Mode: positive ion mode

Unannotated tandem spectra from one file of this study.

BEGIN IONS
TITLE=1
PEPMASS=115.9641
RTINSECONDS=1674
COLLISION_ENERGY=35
60.0446 3
70.0653 7
72.0807 1
73.9536 1
74.9376 2
75.0262 3
87.0441 1
91.9642 3
93.0366 1
97.9535 1
97.9914 1
98.0600 1
98.0966 2
104.0308 4
113.0360 3
115.9642 100
END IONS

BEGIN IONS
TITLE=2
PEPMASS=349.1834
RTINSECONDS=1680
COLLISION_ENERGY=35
161.0644 3
174.0722 3
183.0775 4
196.0856 10
205.0909 5
218.0986 7
224.1285 3
227.1040 16
233.0693 11
240.1115 13
277.0956 8
284.1632 3
287.1323 4
288.9543 4
302.9706 6
303.1120 3
305.1571 12
306.1770 5
321.1220 10
326.8401 5
328.1900 100
331.1360 6
331.1538 7
340.2093 5
349.1833 73
END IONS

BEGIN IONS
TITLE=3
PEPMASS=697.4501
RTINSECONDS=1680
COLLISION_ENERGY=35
243.1207 1
271.1519 1
287.1467 1
311.2945 1
315.1775 1
331.1727 1
345.0589 1
419.2255 2
433.1114 1
435.2208 1
463.2513 1
557.2926 3
571.1795 1
571.2729 1
577.3709 10
578.3729 2
597.3242 7
598.3294 1
609.3606 1
611.2104 1
611.3020 1
611.3459 1
617.3647 2
639.4076 1
653.3882 1
697.4511 100
END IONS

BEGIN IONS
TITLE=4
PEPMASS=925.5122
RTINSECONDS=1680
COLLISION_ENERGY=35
298.9835 4
341.3050 22
343.1943 100
344.1977 11
361.2051 5
399.2206 27
400.2241 4
459.2182 4
477.2288 15
479.1870 28
480.1901 3
497.1970 5
533.2540 5
547.2339 11
565.2453 4
567.2022 25
585.2133 25
586.2178 4
621.2708 21
639.2814 10
641.2394 16
659.2501 12
683.4935 9
763.4572 8
781.4686 25
782.4712 6
901.8173 6
907.5022 14
END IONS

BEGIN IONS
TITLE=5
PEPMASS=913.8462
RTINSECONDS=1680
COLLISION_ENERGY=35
428.2507 13
703.8955 72
704.3969 62
704.8976 31
771.4321 71
771.7657 100
772.0998 72
772.4342 32
772.7699 11
808.1151 35
808.4470 69
808.7799 60
809.1134 44
809.4475 17
814.4505 11
814.7880 13
835.7974 13
836.1312 13
847.1412 26
847.4753 34
847.8089 35
848.1417 19
851.4914 22
851.9923 21
852.4929 13
880.0014 47
880.5026 46
881.0034 29
END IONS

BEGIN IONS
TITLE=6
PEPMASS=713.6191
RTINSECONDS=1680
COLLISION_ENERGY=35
283.2634 18
420.2341 11
428.2508 21
455.7528 27
456.2554 15
463.2507 6
483.2571 15
491.2718 16
519.7831 19
520.2846 9
554.2937 10
605.3056 97
605.6396 100
605.9735 61
606.3070 30
606.6385 7
611.3150 27
612.3242 8
624.3135 20
624.6470 21
624.9806 22
625.3136 9
641.3514 15
647.9927 8
648.3268 12
685.1128 9
685.3644 7
697.5116 10
END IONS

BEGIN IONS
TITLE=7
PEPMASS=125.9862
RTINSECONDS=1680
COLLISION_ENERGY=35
97.0238 100
98.0247 56
98.0909 15
98.9653 55
99.0747 38
107.9922 86
108.9972 38
END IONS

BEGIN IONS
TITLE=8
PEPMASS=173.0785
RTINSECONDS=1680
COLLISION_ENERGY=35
95.0603 8
100.1120 6
123.9548 4
128.1433 4
130.0392 4
130.9328 4
130.9664 100
131.0854 8
131.9300 33
132.0036 18
132.0807 12
132.9028 16
132.9296 5
132.9552 49
133.0636 4
137.0711 12
145.1012 9
148.9771 75
149.9402 9
149.9608 5
149.9792 5
150.0142 9
150.9657 8
154.0863 5
154.1225 6
155.0704 4
155.0815 29
166.9875 16
END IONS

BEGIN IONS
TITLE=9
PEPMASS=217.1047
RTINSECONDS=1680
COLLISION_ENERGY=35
84.0807 8
100.0755 4
126.0911 2
135.9266 9
171.1494 3
172.0967 3
174.1026 8
174.9567 4
175.0867 2
175.1441 5
175.9538 13
176.0003 5
176.0704 4
176.9006 37
176.9529 57
188.0915 2
189.1023 4
193.9054 100
193.9985 4
194.0103 11
194.9117 32
198.1133 6
199.0861 3
199.1082 7
199.1447 5
200.0706 2
200.1280 3
212.9215 12
END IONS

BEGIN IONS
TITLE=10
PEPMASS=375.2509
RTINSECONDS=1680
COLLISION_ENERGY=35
127.0367 2
248.1025 4
249.1098 100
250.1128 8
296.1261 4
304.1658 3
331.1721 13
334.8508 2
334.9905 4
352.8591 4
353.0002 8
359.2066 5
END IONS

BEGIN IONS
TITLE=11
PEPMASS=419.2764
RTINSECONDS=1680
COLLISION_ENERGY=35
155.0706 12
171.0661 15
199.0985 8
260.0278 4
293.1234 100
294.1267 12
294.1480 22
333.1517 12
333.1780 19
350.8764 16
350.9040 28
363.1822 5
377.8352 4
395.8157 6
396.1646 6
414.1770 7
END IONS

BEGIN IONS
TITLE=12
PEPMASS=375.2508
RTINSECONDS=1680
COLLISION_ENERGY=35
127.0364 2
248.1018 5
249.1097 100
250.1131 9
290.1489 3
304.1646 2
331.1728 14
334.8491 4
352.8590 5
359.2064 3
END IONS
